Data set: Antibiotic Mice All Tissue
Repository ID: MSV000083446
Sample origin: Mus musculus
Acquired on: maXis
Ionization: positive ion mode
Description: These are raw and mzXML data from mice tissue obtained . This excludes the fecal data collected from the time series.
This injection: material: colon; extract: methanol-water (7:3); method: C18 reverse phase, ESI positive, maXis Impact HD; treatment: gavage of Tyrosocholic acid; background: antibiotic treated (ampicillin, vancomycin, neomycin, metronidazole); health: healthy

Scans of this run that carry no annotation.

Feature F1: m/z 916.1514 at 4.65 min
VERY STRONG (above 70% of base peak): [326.2317]
MEDIUM (10-30%): [207.0644	308.2249	327.2331	442.2804	460.2926]
WEAK (below 10%): [177.0538	217.1218	277.2089	309.2287	334.0911	343.1870	348.1826	455.2662	458.2690	459.2608	461.2911	462.2779	477.2630	481.2600	522.2662]

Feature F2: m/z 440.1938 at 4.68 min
VERY STRONG (above 70% of base peak): [177.0546]
MEDIUM (10-30%): [120.0800	129.1043	145.0271	178.0581	319.1888]
WEAK (below 10%): [82.0706	84.0420	147.1142	166.1291	173.1301	177.0884	181.0984	186.1689	187.1401	201.0605	203.0986	293.1962	301.1821	323.0987]

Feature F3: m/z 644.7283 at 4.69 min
VERY STRONG (above 70% of base peak): [212.1014	244.1639]
STRONG (30-70%): [201.1263	296.1942	357.2504	627.3524	640.4346]
MEDIUM (10-30%): [86.0947	120.0777	173.1231	185.1254	187.1399	200.1032	202.0839	207.0619	213.0835	214.1183	215.1328	226.1550	229.1502	233.0683	245.1621	299.1691	313.1438	314.2029	325.1860	342.1774	358.2445	412.2491	414.2213	415.2454	453.2442	470.3269	513.2905	526.2823	547.3439]

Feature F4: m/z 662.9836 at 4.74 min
VERY STRONG (above 70% of base peak): [230.1126]
MEDIUM (10-30%): [119.0814	120.0833	171.1108	195.0763	199.1070	202.1173	518.2707]
WEAK (below 10%): [86.0982	173.1266	178.0501	187.1101	201.1285	212.0993	229.1556	231.1205	233.1658	314.1321	372.2419	431.1917	431.2402	443.1790	444.1791	500.2665	572.1638	572.2225]

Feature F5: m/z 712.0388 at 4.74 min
VERY STRONG (above 70% of base peak): [185.1645	213.1597]
MEDIUM (10-30%): [120.0825	159.0763	186.1649	187.1480	200.0999	207.0622	214.1683	230.0711	237.1303	314.2035	367.2247	401.1637	518.3344]
WEAK (below 10%): [86.0969	145.0966	186.1292	187.1100	201.1258	204.0695	215.1040	244.0989	245.0681	249.1132	265.1401	268.1564	314.1272	356.2570	385.2332	438.1773	464.2025	523.2753	567.2388	576.3138	706.0516]

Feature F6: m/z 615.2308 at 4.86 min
VERY STRONG (above 70% of base peak): [177.0547]
MEDIUM (10-30%): [145.0268	178.0558	201.0531	439.1855]
WEAK (below 10%): [120.0813	129.1020	204.1100	246.1128	256.0780	359.2001	440.1799]

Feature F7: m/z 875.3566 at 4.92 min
VERY STRONG (above 70% of base peak): [177.0542	291.1334]
MEDIUM (10-30%): [292.1362	330.1312	401.1646	417.1451	439.1862	565.2022	593.1954	594.1971]
WEAK (below 10%): [115.0890	120.0823	136.0769	178.0602	187.1003	191.0695	205.0855	214.1152	224.1037	229.1148	235.1082	263.1397	285.1550	318.0990	326.1071	360.2256	391.1186	464.2829	500.2200	537.2021	589.2567	681.2927	682.3077	716.3184	857.3560	858.3482]

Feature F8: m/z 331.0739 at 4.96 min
VERY STRONG (above 70% of base peak): [228.0487]
MEDIUM (10-30%): [166.0595	182.0558	194.0596	229.0515]
WEAK (below 10%): [95.0828	105.0156	110.0722	121.1049	129.0713	130.0900	143.0830	145.0611	146.0755	147.1205	152.0919	159.0299	159.1153	173.0366	173.1204	177.0541	184.0728	186.0335	186.0752	187.1153	227.1024	230.0413	239.1405	241.1392	246.1071	255.2051	256.0442	315.0433]

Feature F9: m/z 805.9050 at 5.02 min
VERY STRONG (above 70% of base peak): [401.1667]
STRONG (30-70%): [232.1271	303.1661	330.1259	500.2353]
MEDIUM (10-30%): [118.0877	175.1003	302.1359	402.1635	416.2405	587.2656]
WEAK (below 10%): [86.0946	157.1321	173.1104	183.0621	186.1209	187.0928	187.1423	214.1170	233.1432	250.1232	257.1620	282.1390	331.1293	417.2466	433.2547	453.2209	475.1632	501.2404	569.2435	575.3195	716.3116	717.3326	718.8585	745.7086	747.8683]

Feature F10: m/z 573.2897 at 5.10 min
VERY STRONG (above 70% of base peak): [263.1390	283.1642	311.1568]
STRONG (30-70%): [284.1646	458.2258]
MEDIUM (10-30%): [102.0524	116.0708	120.0797	157.1373	312.1599	459.2363	571.3027]
WEAK (below 10%): [86.0992	101.0736	142.0533	154.0512	156.0786	159.0968	185.1268	215.1363	218.1537	229.1317	230.0662	230.1127	244.1213	244.1629	253.1972	259.2039	264.1405	274.1929	315.1347	335.0785	450.6698	460.2515	513.2936	573.2877]

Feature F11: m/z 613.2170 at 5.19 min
VERY STRONG (above 70% of base peak): [177.0544]
STRONG (30-70%): [145.0270]
MEDIUM (10-30%): [129.1008	178.0571	378.0907	420.1406]
WEAK (below 10%): [84.0439	105.0693	106.0469	110.0665	120.0795	121.0827	143.1107	145.0982	162.0504	173.1259	179.0597	184.0726	192.1142	203.1143	208.1511	213.0786	215.1001	223.2097	227.1019	228.1293	232.1195	277.0728	342.1864	359.1978	369.1689	380.2953	421.1456	437.1740	472.2540	509.2908]

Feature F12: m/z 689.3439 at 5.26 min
VERY STRONG (above 70% of base peak): [462.2649]
STRONG (30-70%): [192.0639	337.2534	463.2698]
MEDIUM (10-30%): [126.0217	146.0591	174.0544	185.1301	227.1361	227.1572	319.2429	338.2518]
WEAK (below 10%): [113.0715	117.0353	174.1246	177.1002	179.0994	184.0706	209.1331	210.1387	211.1463	213.1205	214.0949	239.1765	241.1220	297.1919	323.1396	352.1523	354.1792	364.2093	410.0720	433.1635	444.2035	495.2754	504.7185	653.3185]

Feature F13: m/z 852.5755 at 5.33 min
VERY STRONG (above 70% of base peak): [379.2902]
STRONG (30-70%): [361.2825]
MEDIUM (10-30%): [229.1513	362.2899	380.3018	496.2765]
WEAK (below 10%): [116.0779	229.1199	240.1243	246.1440	312.1554	344.2464	359.2267	365.3022	497.2712	591.3301	630.8210]

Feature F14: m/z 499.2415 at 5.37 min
VERY STRONG (above 70% of base peak): [123.0398]
STRONG (30-70%): [147.0416	305.2036]
MEDIUM (10-30%): [109.0968	129.0992	149.0587	163.0742	189.0472	277.2080	306.2105]
WEAK (below 10%): [91.0523	124.0407	130.0600	137.0620	146.0696	147.0806	148.0461	151.1127	156.0951	159.0860	177.0879	190.0543	191.0988	249.1201	271.2009	283.1124	286.1112	305.1665	329.2048	338.2495	363.1793	370.2021	379.2411	381.1966	403.1160	496.2857]

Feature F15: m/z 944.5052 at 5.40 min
VERY STRONG (above 70% of base peak): [423.3502	441.3614]
STRONG (30-70%): [141.0157	159.0263	424.3600	442.3652]
MEDIUM (10-30%): [129.0519	136.0804	147.0650	189.1593	191.1715	203.1741	205.1550	217.1910	219.1665	221.1870	233.1868	305.0822	405.3551	425.3576	599.3810	600.3926]
WEAK (below 10%): [104.0468	115.0482	145.0491	187.1426	228.1281	234.1891	309.1126	312.1184	313.2495	324.1006	433.1521	489.2291	730.3359	911.8875]

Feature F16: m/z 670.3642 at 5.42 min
VERY STRONG (above 70% of base peak): [494.3379]
STRONG (30-70%): [670.3702]
MEDIUM (10-30%): [123.0415	333.2358	495.3363]
WEAK (below 10%): [85.0275	101.1041	102.0571	110.0699	120.0773	130.1052	165.0804	175.1178	177.0497	184.0718	198.0946	199.0778	201.1171	227.1779	230.1519	239.1721	241.1910	271.1031	288.0649	290.1648	304.0973	305.1604	334.1937	351.2535	435.2699	441.3384	463.2267	494.2878	496.3625	506.2908	622.0004]

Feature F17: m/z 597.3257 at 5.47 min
VERY STRONG (above 70% of base peak): [197.0798	238.0853]
STRONG (30-70%): [210.0895]
MEDIUM (10-30%): [110.0735	129.1039	141.0661	143.1184	147.1119	171.1131	173.1249	187.0704	211.0945	239.0876	244.0935	256.0951	270.1761	278.1572	323.1722	324.1692]
WEAK (below 10%): [135.1060	136.0733	157.1372	159.0716	161.1232	173.0563	197.1539	198.0792	199.0805	199.1109	217.1420	228.0878	313.1686	357.1755	369.1541	388.1961	595.2520]

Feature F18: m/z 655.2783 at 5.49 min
VERY STRONG (above 70% of base peak): [655.2747]
MEDIUM (10-30%): [120.0819	129.1031	147.1163	165.0915	183.1463	217.1339	259.0829]
WEAK (below 10%): [86.0971	109.1031	110.0783	130.0519	136.0764	146.0641	166.0872	173.1196	174.0553	198.0846	211.1526	215.0888	215.1557	217.0777	229.1162	242.1434	243.1333	245.1253	260.1952	288.1289	340.1638	374.2133	379.2088	461.2650	462.2752	486.2955	577.2968	652.3753]

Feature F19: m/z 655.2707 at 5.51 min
VERY STRONG (above 70% of base peak): [655.2665]
MEDIUM (10-30%): [84.0773	86.0952	102.0567	104.0554	165.0897	173.1296	183.0637	187.1465	217.1295	227.0970]
WEAK (below 10%): [88.0377	106.0551	111.0797	147.1105	167.0986	177.1065	183.1102	185.0914	185.1221	187.1214	201.0789	215.2010	257.1484	267.1065	277.1924	294.1147	297.1276	316.1399	340.1873	345.0350	357.2004	359.1805	486.2791	505.6890	635.3965]

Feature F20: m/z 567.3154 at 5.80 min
VERY STRONG (above 70% of base peak): [226.0860]
STRONG (30-70%): [198.0905]
MEDIUM (10-30%): [151.0750	191.1073	227.0902]
WEAK (below 10%): [110.0711	116.0738	152.0767	177.0574	185.1245	205.1218	229.1556	258.1418	311.1721	321.1614	339.1772]

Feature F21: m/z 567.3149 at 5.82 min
VERY STRONG (above 70% of base peak): [226.0864]
STRONG (30-70%): [198.0918]
MEDIUM (10-30%): [339.1725]
WEAK (below 10%): [110.0699	116.0656	120.0814	123.0527	127.0994	136.0714	151.0780	164.0796	173.0595	173.1286	177.0507	183.1518	186.0945	199.0979	201.0927	221.1019	225.1632	227.0891	229.1190	229.1560	235.2171	237.0181	242.1526	256.0526	261.1589	284.1897	306.1480	328.1930	349.6735	391.2491	406.2361	464.2516	543.3071]

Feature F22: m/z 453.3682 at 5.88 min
VERY STRONG (above 70% of base peak): [210.1854]
MEDIUM (10-30%): [110.0728	211.1867]
WEAK (below 10%): [86.0955	93.0752	99.0783	119.0892	125.1182	129.0586	133.0267	137.0619	145.0759	150.0681	157.1292	163.1482	167.0808	176.9551	179.0910	180.1794	181.0532	200.1423	212.1939	225.1216	227.2197	232.1483	268.1318	347.2147	382.2647	391.2396]

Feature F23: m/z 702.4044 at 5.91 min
VERY STRONG (above 70% of base peak): [333.1797]
MEDIUM (10-30%): [184.0719	334.1803]
WEAK (below 10%): [85.0260	116.0694	172.0576	177.1060	203.1004	212.1055	231.0952	287.1818	299.1400	303.1081	309.1256	335.1788	345.1432	409.2773	446.2588	474.2645	587.3498]

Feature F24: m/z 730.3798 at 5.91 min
VERY STRONG (above 70% of base peak): [184.0718]
STRONG (30-70%): [151.0762]
MEDIUM (10-30%): [126.0158	152.0768	175.0751	185.0746	191.1054	215.1458	404.2775	416.2834]
WEAK (below 10%): [55.9867	158.0978	177.0825	184.0428	187.1116	213.1475	217.0056	217.0871	219.1346	227.1812	231.1477	242.1544	244.1305	245.0761	275.2087	287.1519	291.0762	356.2075	383.3268	405.2863	411.3322	417.2909	428.2604	430.3356	466.2473	692.3055]

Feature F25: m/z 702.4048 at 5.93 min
VERY STRONG (above 70% of base peak): [333.1781]
MEDIUM (10-30%): [184.0722	287.1759	334.1876]
WEAK (below 10%): [116.0721	187.1030	215.1247	229.1576	309.1178	474.2622]

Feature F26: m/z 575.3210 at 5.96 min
VERY STRONG (above 70% of base peak): [271.1772	299.1740]
STRONG (30-70%): [399.2457]
MEDIUM (10-30%): [149.1312	199.1410	215.1401	272.1807	300.1834	319.1780	347.1731]
WEAK (below 10%): [97.0639	106.0713	110.0738	116.0676	129.1029	151.0776	152.0813	158.0923	172.1177	177.0242	177.0882	189.0753	201.1785	220.0584	229.1507	256.0967	271.1270	277.1552	284.1391	285.2607	400.2563	401.2473	404.2079	413.2622	428.3380	535.2428]

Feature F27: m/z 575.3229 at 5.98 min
VERY STRONG (above 70% of base peak): [271.1808]
STRONG (30-70%): [319.1846]
MEDIUM (10-30%): [229.1599	273.1827	299.1751	347.1831	399.2549]
WEAK (below 10%): [84.0767	86.0919	116.0682	119.0877	124.1183	149.1316	153.0848	158.0982	159.1154	172.1163	173.0955	173.1333	184.0669	198.1356	211.1466	226.1177	230.1651	233.1592	272.1834	300.1796	320.1886	331.6854	399.2152	400.2571	401.2534	412.2650	434.2365	445.2389	537.3353]

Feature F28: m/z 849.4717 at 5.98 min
VERY STRONG (above 70% of base peak): [437.1916]
STRONG (30-70%): [480.2519]
MEDIUM (10-30%): [119.0856	135.0788	287.1720	415.2085	438.1997	734.4124]
WEAK (below 10%): [229.1526	281.1372	315.1667	316.1696	412.2274	416.2131	438.2472	525.2994	569.3235	577.3075]

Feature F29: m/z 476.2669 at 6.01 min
VERY STRONG (above 70% of base peak): [306.2779]
MEDIUM (10-30%): [119.0840	307.2824]
WEAK (below 10%): [129.1008	260.1227]

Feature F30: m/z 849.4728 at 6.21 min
VERY STRONG (above 70% of base peak): [480.2474]
STRONG (30-70%): [481.2455]
MEDIUM (10-30%): [229.1542	230.1521	279.1666	287.1710	315.1685	316.1764	384.2198	412.2157	428.2549	436.2244	438.2328	541.3433	621.3245	622.3344	734.4005	735.4246	847.5186]
WEAK (below 10%): [116.0695	200.1062	271.1377	288.1847	343.1657	385.2386	400.2545	456.2448	481.2075	482.2487	497.3098	525.3084	542.3469	549.3021	552.3114	569.3331	570.3378]

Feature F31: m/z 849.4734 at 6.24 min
VERY STRONG (above 70% of base peak): [480.2494]
STRONG (30-70%): [315.1686	481.2478	734.4133]
MEDIUM (10-30%): [229.1556	243.1493	279.1735	287.1727	288.1779	343.1664	384.2258	412.2226	428.2586	456.2465	482.2567	541.3345	569.3415	621.3281]
WEAK (below 10%): [104.1049	116.0718	293.2070	316.1839	384.2028	385.2330	429.2593	467.3175	480.1949	494.3290	508.2476	516.2920	525.3207	526.2913	568.2594	577.2922	735.4187	847.5273]

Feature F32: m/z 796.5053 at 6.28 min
VERY STRONG (above 70% of base peak): [516.3057]
STRONG (30-70%): [104.1060	457.2345]
MEDIUM (10-30%): [184.0725	458.2326	517.3074]
WEAK (below 10%): [104.0815	151.0783	167.0708	175.1553	177.0988	201.1503	216.1007	259.1096	270.9595	292.2104	326.0980	384.9865	394.2019	459.2389	476.3238	507.3042	516.2395	518.3280	567.2694	667.3037	793.4483]

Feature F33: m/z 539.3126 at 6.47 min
VERY STRONG (above 70% of base peak): [483.2458]
STRONG (30-70%): [104.1066]
WEAK (below 10%): [184.0734	337.2755	484.2519	502.3272]

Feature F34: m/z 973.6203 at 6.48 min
VERY STRONG (above 70% of base peak): [520.3380]
MEDIUM (10-30%): [104.1075	184.0728	521.3403]
WEAK (below 10%): [502.3257	522.3445]

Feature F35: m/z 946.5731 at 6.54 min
VERY STRONG (above 70% of base peak): [462.2991]
STRONG (30-70%): [463.2989	496.3362]
MEDIUM (10-30%): [184.0721	308.2879]
WEAK (below 10%): [148.0395	185.0784	198.0504	199.1194	243.1354	290.2856	432.1991	444.2728	459.2434	462.2470	497.3300	507.2576	518.3460]

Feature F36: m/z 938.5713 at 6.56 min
VERY STRONG (above 70% of base peak): [454.2917]
STRONG (30-70%): [313.2723]
MEDIUM (10-30%): [314.2737	393.2395	436.2798	455.2945]
WEAK (below 10%): [184.0730	216.0598	282.2762	315.2859	437.2769	476.2756	496.3349	518.3288]

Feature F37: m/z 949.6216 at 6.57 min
VERY STRONG (above 70% of base peak): [184.0724	496.3375]
MEDIUM (10-30%): [497.3402]
WEAK (below 10%): [185.0736	498.3440]

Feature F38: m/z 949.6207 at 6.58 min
VERY STRONG (above 70% of base peak): [184.0728	496.3378]
MEDIUM (10-30%): [497.3421]
WEAK (below 10%): [185.0774	498.3454]

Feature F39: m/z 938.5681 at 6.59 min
VERY STRONG (above 70% of base peak): [454.2917]
STRONG (30-70%): [313.2719]
MEDIUM (10-30%): [314.2773	436.2807	455.2912]
WEAK (below 10%): [184.0717	216.0621	393.2371	456.2964	476.2783	496.3332	518.3157]

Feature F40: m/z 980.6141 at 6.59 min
VERY STRONG (above 70% of base peak): [184.0730]
STRONG (30-70%): [496.3402]
MEDIUM (10-30%): [313.2706	454.2940	497.3440]
WEAK (below 10%): [185.0759	455.2900	498.3382	518.3212	526.2890]
